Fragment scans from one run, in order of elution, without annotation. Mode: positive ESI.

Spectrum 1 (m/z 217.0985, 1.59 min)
75.937 8
103.073 38
128.106 40
142.092 8
169.095 54
174.989 29
181.188 30
183.106 34
185.045 33
198.055 27
199.126 32
201.106 40
207.208 32
215.062 35
215.089 34
217.102 100

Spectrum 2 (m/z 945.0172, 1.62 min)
237.123 64
253.090 47
340.859 47
460.055 72
491.890 49
505.150 60
546.862 57
598.807 51
644.123 96
659.104 53
699.019 92
728.904 100
748.828 62
763.483 72
765.371 49
805.431 64
820.435 36
842.639 60
850.711 57
852.041 79
853.041 49
886.093 58
889.948 49
892.288 70
902.818 21
911.780 42

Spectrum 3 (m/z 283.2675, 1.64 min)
106.061 59
122.010 56
143.100 59
147.077 88
163.121 77
192.084 52
195.183 35
207.208 52
219.784 44
223.101 48
225.217 88
226.224 61
227.165 53
229.122 47
242.216 71
244.240 73
261.103 68
265.250 100
268.275 56
269.247 68
281.134 65
281.242 67

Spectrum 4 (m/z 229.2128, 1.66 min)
85.955 100
100.964 69
116.067 66
126.031 88
126.962 66
130.062 78
135.103 53
145.930 59
146.990 10
149.012 75
156.958 76
162.963 73
163.151 78
163.948 59
172.988 73
186.958 68
187.105 80
189.947 68
191.181 69
195.072 44
205.096 68
209.149 58
209.184 68
211.004 51
216.920 83
221.102 75

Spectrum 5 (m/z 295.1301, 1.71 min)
119.045 17
120.079 39
130.057 24
130.087 18
136.075 23
141.043 20
142.123 18
155.024 18
159.134 17
160.133 53
161.133 32
162.146 19
163.146 21
166.087 100
167.090 17
169.061 23
172.110 17
177.006 17
181.006 22
182.077 24
206.035 20
249.086 24
260.174 20
271.101 18
278.106 19
293.152 22
293.245 89
295.126 30

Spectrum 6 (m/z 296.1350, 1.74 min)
86.101 34
103.053 54
120.051 60
120.081 39
123.114 48
130.048 86
136.079 67
145.116 49
153.045 53
153.121 36
166.086 60
167.098 38
182.081 39
186.095 52
190.999 32
200.984 44
217.897 58
221.235 38
232.105 100
233.225 33
237.018 47
239.245 43
257.234 57
277.221 58
278.096 36
280.115 46
280.918 32
294.249 50

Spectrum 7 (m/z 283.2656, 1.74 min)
99.875 50
111.117 33
144.958 47
155.078 52
159.119 46
165.038 55
167.984 44
182.078 53
183.785 33
185.155 35
197.921 45
218.023 43
222.008 28
223.095 100
223.205 35
225.223 35
227.177 28
235.111 31
237.077 59
243.239 41
248.247 30
249.022 42
249.116 20
249.169 31
266.205 31
267.190 50
269.136 36
281.172 25

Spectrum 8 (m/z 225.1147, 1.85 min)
97.967 43
110.070 40
137.065 51
139.074 36
143.057 45
149.129 34
157.992 40
164.972 44
177.083 54
182.985 43
186.958 36
191.178 46
209.190 50
211.056 44
214.024 41
215.126 54
223.091 100
223.131 35

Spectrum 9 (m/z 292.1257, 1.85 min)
80.080 22
96.994 43
102.091 29
118.042 30
120.082 38
123.042 67
139.041 67
140.038 28
143.067 31
155.810 26
160.132 86
160.877 17
161.063 35
161.134 38
166.085 100
186.094 35
188.071 43
200.973 38
205.099 29
206.104 27
207.062 68
209.077 18
239.152 12
250.185 31
269.992 27
273.075 38
273.215 38
290.163 20

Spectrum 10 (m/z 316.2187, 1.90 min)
131.051 45
149.058 42
150.884 79
171.093 44
208.945 70
216.117 15
223.095 64
254.104 100
267.923 61
277.205 45
281.082 62
297.034 20
297.247 67
299.117 39
299.309 74
300.147 41
300.295 20
303.130 49
303.279 47
314.207 67

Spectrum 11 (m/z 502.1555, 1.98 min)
147.981 92
181.057 79
201.806 73
218.974 81
237.246 62
297.141 77
297.948 31
298.983 79
300.192 100
323.138 73
350.014 94
381.251 21
385.232 56
394.665 75
398.060 71
401.307 60
411.966 90
441.284 50
464.025 60
467.121 23
476.254 52
477.171 65
493.269 75
500.197 94
502.155 63

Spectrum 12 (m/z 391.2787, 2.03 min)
138.041 67
149.027 46
158.097 51
164.974 41
170.116 49
173.049 49
186.126 36
197.020 48
262.146 52
263.042 32
272.132 43
276.205 46
279.160 35
280.115 38
286.156 47
288.122 52
302.122 49
326.183 40
326.733 31
345.149 45
346.044 58
346.126 40
361.209 38
383.145 34
386.702 78
388.724 100
389.186 52
389.247 54

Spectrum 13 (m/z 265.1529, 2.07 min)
104.047 27
117.073 17
120.080 43
130.046 37
131.053 39
153.055 35
166.082 33
175.108 32
189.793 30
201.120 31
206.124 31
219.135 27
230.084 38
237.031 27
247.130 39
262.971 30
263.138 36
263.171 21
265.156 100

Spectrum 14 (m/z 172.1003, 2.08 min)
110.972 86
112.038 94
128.984 92
130.008 61
145.974 18
153.094 45
155.076 100
169.986 67
170.145 84
172.097 63

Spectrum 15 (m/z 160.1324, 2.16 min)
97.969 24
106.987 29
111.102 31
113.978 16
116.978 30
118.066 24
133.048 30
141.088 27
141.955 35
142.014 7
146.094 30
157.994 32
160.131 100

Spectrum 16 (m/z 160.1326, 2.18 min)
90.049 12
107.049 13
110.899 16
113.004 8
113.098 19
117.036 17
125.061 12
128.029 19
131.085 6
132.108 12
141.955 10
158.114 4
158.163 18
160.131 100

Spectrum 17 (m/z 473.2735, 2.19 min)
132.099 27
136.037 31
138.069 33
185.080 37
195.064 27
197.098 29
212.093 30
227.111 28
227.147 32
245.938 29
258.107 33
260.990 29
269.136 28
283.000 29
289.110 29
314.143 41
360.195 36
367.049 29
391.204 31
406.005 32
410.686 32
440.164 31
458.216 38
465.569 32
465.913 46
467.194 36
471.073 28
473.276 100

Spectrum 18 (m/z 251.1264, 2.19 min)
109.074 46
130.999 35
149.129 49
157.085 24
160.130 35
169.061 38
178.091 34
181.086 44
201.117 27
208.077 40
215.126 27
232.078 54
233.089 39
233.149 38
233.222 33
236.110 45
242.802 46
247.078 30
247.842 47
249.125 38
249.163 42
251.126 100

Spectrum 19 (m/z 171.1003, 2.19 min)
128.982 45
130.008 41
132.024 48
137.056 47
157.080 41
169.052 49
169.085 36
171.098 100

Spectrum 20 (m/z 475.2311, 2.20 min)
126.053 20
135.884 21
136.077 23
173.044 26
174.145 26
190.161 24
227.075 21
227.086 20
228.138 34
230.123 19
243.102 20
270.155 19
288.957 21
309.098 21
311.118 26
317.120 20
351.180 20
402.144 20
411.861 27
425.199 24
431.228 20
443.703 20
456.256 34
457.263 22
468.222 23
472.184 23
473.088 22
473.266 100

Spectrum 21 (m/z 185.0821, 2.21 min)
110.031 30
111.071 41
111.972 37
112.082 24
123.050 58
123.079 51
124.081 53
125.055 44
125.087 10
127.038 56
139.037 44
141.955 51
143.958 43
147.072 59
153.052 57
154.064 38
156.833 21
165.097 52
169.080 34
183.098 100

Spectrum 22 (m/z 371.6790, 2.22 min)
147.075 50
149.065 37
149.131 43
160.055 50
163.951 46
169.063 32
169.126 39
171.106 33
178.889 36
202.081 35
221.096 43
228.141 34
236.088 36
238.888 33
256.161 35
283.137 58
294.133 33
305.724 50
315.135 37
320.087 33
342.153 33
352.146 39
357.173 46
361.844 50
368.844 39
369.113 100
369.919 53
370.122 49

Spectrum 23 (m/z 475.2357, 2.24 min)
99.054 32
102.053 38
139.065 35
181.059 42
184.074 39
216.094 30
221.093 31
227.104 45
243.107 32
249.141 31
255.123 31
257.156 33
275.124 37
299.110 30
304.167 30
311.099 30
329.151 33
335.202 38
346.100 37
355.152 32
367.130 36
379.717 32
427.097 30
438.183 30
459.043 31
469.804 41
473.268 100
475.236 59

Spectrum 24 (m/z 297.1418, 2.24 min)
85.986 43
98.062 46
103.053 59
107.047 52
110.072 52
151.079 41
157.135 54
162.134 51
182.054 77
195.175 59
207.119 59
219.147 52
223.108 59
225.014 45
236.967 46
239.125 42
248.065 44
253.109 66
255.238 65
257.244 48
268.066 48
273.124 46
276.148 47
280.225 42
293.127 56
294.187 48
295.137 65
297.143 100

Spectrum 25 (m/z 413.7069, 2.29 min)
123.041 68
129.099 71
136.075 67
150.063 65
171.080 81
185.107 63
219.062 67
244.106 71
254.066 71
257.089 89
267.054 67
267.115 73
267.154 84
286.150 83
296.829 73
307.819 98
311.166 76
319.066 83
355.062 65
384.174 63
388.713 70
395.151 68
397.187 68
404.863 67
407.209 70
409.187 100
411.346 62
412.156 90

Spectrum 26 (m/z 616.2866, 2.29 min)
97.026 39
229.092 36
239.129 33
245.165 40
258.120 36
263.136 35
267.141 45
269.136 38
275.048 42
289.689 43
297.144 33
329.043 33
335.194 36
338.079 34
421.089 33
431.080 49
439.217 34
482.730 40
484.227 40
499.000 40
501.217 36
545.034 40
547.239 47
593.753 42
607.262 34
612.713 34
613.004 44
614.621 100

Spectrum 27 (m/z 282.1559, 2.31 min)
91.066 73
111.115 58
112.086 56
122.070 53
137.077 62
137.133 62
146.976 66
186.059 60
197.084 62
210.118 53
213.184 52
218.094 60
220.127 63
225.103 58
227.186 53
235.086 58
239.043 56
239.070 100
243.134 62
247.241 69
249.079 59
259.068 69
260.091 53
261.093 77
265.154 74
266.132 67
269.067 75
277.066 56

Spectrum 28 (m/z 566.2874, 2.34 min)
114.101 22
123.955 19
180.102 23
195.094 23
199.051 22
214.115 22
223.009 27
234.120 22
244.881 20
281.125 25
295.158 21
304.000 22
362.060 24
386.162 23
387.156 26
401.913 25
405.239 20
410.174 26
470.210 23
476.749 20
493.534 33
503.219 19
532.249 21
539.292 29
543.265 21
562.290 22
564.233 20
566.292 100

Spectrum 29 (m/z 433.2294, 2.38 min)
110.070 28
120.077 23
124.079 24
185.085 29
191.776 27
214.129 27
219.137 50
221.105 31
231.169 100
232.172 22
246.100 26
258.079 26
269.192 24
275.104 27
284.120 49
287.135 22
297.233 24
302.132 59
318.096 26
318.802 34
365.667 26
409.211 31
417.214 25
418.845 28
430.202 32
431.220 44
431.323 27
433.224 48

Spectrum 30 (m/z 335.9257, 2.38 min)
110.065 47
127.081 53
129.099 43
139.084 40
152.074 51
159.117 100
165.081 50
171.086 51
172.063 56
189.051 58
209.141 48
210.115 41
221.120 46
225.226 58
234.102 41
244.991 56
253.090 46
254.164 55
263.136 46
290.224 52
322.094 48
324.184 61
331.347 74
332.195 53
332.402 57
333.172 57
333.935 70
335.927 71

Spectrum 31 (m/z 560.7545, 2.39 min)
217.142 61
239.122 52
257.028 56
268.125 56
281.122 70
323.167 50
337.062 54
343.037 58
343.100 52
352.965 95
353.137 50
377.146 55
385.164 88
392.094 51
408.141 100
441.146 51
471.717 58
476.228 73
484.246 79
520.945 78
540.605 69
552.236 52
553.200 52
555.942 56
557.826 69
558.243 70
558.333 50
558.930 83

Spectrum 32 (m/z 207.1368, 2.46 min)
103.948 42
128.948 78
129.106 80
141.098 91
150.092 65
161.018 100
183.141 49
205.085 15
207.136 71

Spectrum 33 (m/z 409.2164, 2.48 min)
109.031 61
110.072 76
127.052 70
135.096 92
136.083 89
149.095 65
169.090 71
186.996 64
213.920 80
231.163 70
237.105 77
244.137 83
278.169 79
299.113 64
322.155 70
324.162 74
325.055 61
346.148 64
353.223 62
357.161 70
373.183 85
379.279 71
390.193 62
393.210 65
403.214 74
406.117 100
406.201 65
407.205 65

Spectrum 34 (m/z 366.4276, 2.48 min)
108.069 53
112.075 59
112.097 48
115.085 53
129.065 50
159.093 50
166.090 44
170.061 56
194.123 78
201.122 48
212.081 50
235.089 49
235.111 60
288.126 53
297.168 46
307.082 49
320.079 56
333.164 55
339.038 48
340.410 52
344.676 58
350.811 69
355.853 69
358.694 71
358.765 59
359.173 48
359.674 71
366.424 100

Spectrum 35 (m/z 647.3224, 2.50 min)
125.070 53
132.078 45
154.059 40
161.079 44
179.070 48
205.088 53
332.177 41
333.179 40
338.943 51
339.156 45
366.169 41
429.233 41
430.243 100
479.103 41
499.747 56
529.263 48
565.187 42
593.646 45
608.891 61
612.890 53
634.796 47
641.675 45
643.772 56
644.789 47
645.016 54
645.284 43
645.492 66
645.537 47

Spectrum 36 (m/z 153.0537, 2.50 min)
110.010 79
124.050 81
125.061 45
125.097 100
151.106 30
153.050 83

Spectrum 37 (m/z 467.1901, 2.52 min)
112.084 14
137.035 16
144.080 15
147.084 17
159.109 12
183.116 21
191.065 16
250.050 13
254.132 14
276.976 18
295.082 14
332.115 16
335.223 15
354.919 17
367.206 15
375.952 13
376.030 21
377.892 16
381.060 18
413.947 16
432.179 19
458.536 14
461.225 14
463.968 20
464.547 15
464.680 15
465.316 20
467.191 100

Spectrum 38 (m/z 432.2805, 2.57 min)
120.066 20
177.106 20
187.061 19
206.127 18
220.064 21
221.099 22
229.155 19
266.163 24
305.125 19
310.194 18
332.848 22
341.259 20
353.197 18
374.083 18
384.116 26
386.182 39
395.127 21
412.120 18
415.258 100
416.238 22
420.129 23
426.078 22
426.969 24
429.717 22
429.952 26
430.274 26
430.737 23
432.283 22

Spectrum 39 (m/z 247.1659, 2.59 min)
78.881 38
103.077 41
110.070 36
116.108 30
158.099 26
158.117 48
160.134 62
161.061 41
173.128 100
174.129 27
175.136 45
183.092 24
184.054 27
184.925 27
186.099 26
193.120 28
206.175 31
211.091 28
211.129 38
212.107 24
217.081 50
224.053 30
227.111 41
228.099 37
229.158 30
243.115 32
245.127 28
247.163 50

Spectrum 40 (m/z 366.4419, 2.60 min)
129.107 74
135.076 64
158.086 54
187.099 59
189.056 55
191.125 68
207.119 54
224.166 64
228.171 61
251.146 57
305.139 55
322.123 54
340.168 100
344.188 55
350.177 53
359.191 70
359.308 53
361.163 70
361.791 78
361.935 66

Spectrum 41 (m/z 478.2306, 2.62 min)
94.090 66
129.102 53
137.057 83
138.062 71
149.099 54
187.109 58
191.117 57
200.141 62
209.125 51
233.076 58
235.112 59
257.146 67
264.862 59
277.126 75
285.160 63
297.096 59
309.112 100
316.143 61
325.180 50
327.128 52
360.225 58
380.221 52
426.874 52
434.184 70
465.251 52
467.223 72
474.926 71
476.723 51

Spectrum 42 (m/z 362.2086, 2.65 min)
95.058 43
110.066 39
120.088 46
129.101 39
163.083 45
171.122 45
189.087 41
205.056 49
243.162 42
245.130 66
246.094 40
247.124 48
255.142 45
276.150 46
293.198 42
296.095 42
308.206 40
313.043 58
324.162 45
344.687 43
345.189 41
350.855 52
356.196 50
356.696 56
356.860 59
360.174 79
360.209 100
362.209 82

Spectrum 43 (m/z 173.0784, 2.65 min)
112.949 62
115.089 75
125.096 91
128.086 32
131.053 100
155.108 61
171.106 61

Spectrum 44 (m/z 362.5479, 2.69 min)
161.035 43
167.067 41
171.109 100
175.115 43
181.047 44
197.092 49
226.128 50
229.114 41
231.169 43
259.151 42
260.228 41
273.835 51
311.173 41
316.691 41
321.066 41
331.825 41
338.694 41
338.866 45
341.182 45
344.147 44
349.157 53
355.932 45
356.154 50
358.177 45
358.671 46
360.210 79

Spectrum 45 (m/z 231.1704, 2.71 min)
113.967 10
128.932 22
135.122 40
136.056 27
143.052 26
154.976 20
157.133 80
158.959 20
160.133 100
161.137 27
167.069 26
169.924 10
174.126 33
183.011 23
185.121 25
186.137 25
191.062 28
193.081 22
203.174 23
213.032 19
215.091 25
215.176 9
222.145 16
223.279 26
229.071 18
229.152 23
229.215 5
231.167 49

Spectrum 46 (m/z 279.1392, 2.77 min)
108.052 25
120.079 89
121.080 20
125.014 24
131.058 35
135.041 18
146.024 24
148.081 26
154.071 27
162.058 21
165.099 25
186.822 31
194.118 100
207.109 22
207.131 27
210.054 31
215.062 24
221.087 26
225.091 21
225.172 20
234.108 24
242.148 24
251.093 21
252.142 27
257.781 20
277.082 36
277.112 47
279.140 51

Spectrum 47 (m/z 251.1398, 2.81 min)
84.930 10
93.068 76
112.021 65
115.051 46
120.080 89
121.086 49
126.020 76
127.074 60
132.099 73
132.961 90
139.030 86
147.986 67
158.062 65
166.180 25
177.105 60
178.056 78
187.078 49
191.065 37
194.117 100
195.094 59
205.093 14
205.784 44
208.146 32
215.132 84
217.128 67
220.092 51
232.072 51
249.113 64

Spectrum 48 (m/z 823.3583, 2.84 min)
219.056 72
291.150 78
344.126 67
401.111 84
428.270 64
473.183 65
517.227 74
529.158 64
531.166 64
537.251 71
560.489 87
569.206 87
592.250 87
642.245 74
650.944 64
658.409 71
675.354 71
694.836 80
695.875 65
725.377 90
730.968 78
733.866 88
767.354 71
768.865 64
795.661 72
820.155 80
821.119 67
823.370 100

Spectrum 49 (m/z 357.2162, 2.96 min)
79.970 15
99.046 18
129.099 15
139.072 14
160.135 15
163.082 14
179.072 14
199.176 25
200.181 15
202.105 17
207.025 15
211.128 18
217.122 14
227.173 30
228.186 15
250.152 56
251.162 19
279.140 16
283.188 15
296.866 20
318.100 17
319.197 14
336.088 14
339.706 15
347.820 23
352.883 17
355.206 25
357.215 100

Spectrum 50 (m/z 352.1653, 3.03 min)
112.065 19
118.997 20
120.079 40
131.001 21
132.083 26
144.083 21
147.038 20
155.083 22
155.115 22
159.091 42
161.066 20
170.059 37
202.055 20
205.133 21
218.167 21
242.262 23
243.031 19
248.159 22
251.137 18
290.085 22
303.088 19
317.209 23
327.244 23
335.135 33
335.174 21
336.151 40
337.081 20
352.170 100

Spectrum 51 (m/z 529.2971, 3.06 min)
129.101 67
130.060 67
130.096 63
167.095 65
177.218 59
183.068 67
184.074 65
191.032 70
191.150 59
216.100 73
263.116 60
267.160 79
268.158 100
274.121 59
285.125 98
292.119 67
309.238 58
315.220 62
344.155 64
372.238 78
418.182 65
486.489 81
490.954 84
497.192 67
497.769 64
523.792 80
525.447 59
526.488 73

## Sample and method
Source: Homo sapiens
Mass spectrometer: maXis
Method: electrospray ionization (positive), C18 reverse phase, maXis Impact
Material: skin swab
Extract: ethanol-water (1:1)
Clinical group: healthy
Dataset: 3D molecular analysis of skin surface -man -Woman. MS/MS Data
